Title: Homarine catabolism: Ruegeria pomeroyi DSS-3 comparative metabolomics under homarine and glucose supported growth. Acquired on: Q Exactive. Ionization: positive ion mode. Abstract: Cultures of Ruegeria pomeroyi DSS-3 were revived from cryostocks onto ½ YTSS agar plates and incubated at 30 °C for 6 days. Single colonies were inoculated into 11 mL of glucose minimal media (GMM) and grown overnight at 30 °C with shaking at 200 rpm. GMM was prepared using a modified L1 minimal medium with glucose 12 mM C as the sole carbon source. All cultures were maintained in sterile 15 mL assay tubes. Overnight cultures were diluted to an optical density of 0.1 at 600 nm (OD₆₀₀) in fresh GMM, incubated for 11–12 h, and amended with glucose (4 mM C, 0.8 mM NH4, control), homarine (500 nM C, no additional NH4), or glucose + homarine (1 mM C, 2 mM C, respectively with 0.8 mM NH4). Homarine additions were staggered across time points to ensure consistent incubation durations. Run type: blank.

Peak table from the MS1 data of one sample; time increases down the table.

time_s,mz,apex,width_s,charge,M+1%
792,275.0910,1.9e4,67,-,-
793,138.0913,7.3e4,7,-,-
793,237.0009,1.6e4,56,-,-
794,318.1121,1.6e4,96,-,-
795,81.0454,7.9e4,338,-,-
795,315.9201,2.7e4,60,-,-
795,221.0234,1.9e4,54,-,-
795,181.0114,1.7e4,57,-,-
796,275.9279,2.0e4,64,-,-
796,188.9417,1.9e4,55,-,-
797,274.8935,1.5e4,22,-,-
798,226.9365,2.4e4,63,-,-
798,301.9401,1.4e4,64,-,-
800,197.1223,2.5e4,44,-,-
800,220.9317,1.6e4,65,-,-
800,122.9700,1.4e4,63,-,-
802,264.9214,1.8e4,57,-,-
803,165.0707,5.0e4,146,-,-
803,140.0373,1.6e4,23,-,-
804,202.9222,5.9e4,66,-,-
804,138.0913,5.4e4,7,-,-
804,314.8836,1.6e4,66,-,-
805,186.9441,1.1e5,65,-,-
805,197.0085,6.5e4,71,-,-
805,216.0953,1.6e4,106,-,-
806,142.0517,2.8e4,125,-,-
806,399.8906,2.0e4,84,-,-
808,162.9291,5.8e4,70,-,-
810,203.9557,6.5e4,70,-,-
810,138.0913,6.3e4,26,-,-
810,199.0415,1.7e4,62,-,-
810,259.1475,1.5e4,160,-,-
810,180.1019,1.4e4,23,-,-
811,61.0407,1.5e5,5,-,-
811,136.9464,1.5e4,52,-,-
813,124.0413,1.3e5,68,-,-
813,184.9200,1.7e4,61,-,-
814,391.0323,9.9e4,15,-,-
814,155.9819,2.1e4,56,-,-
814,219.9893,1.6e4,63,-,-
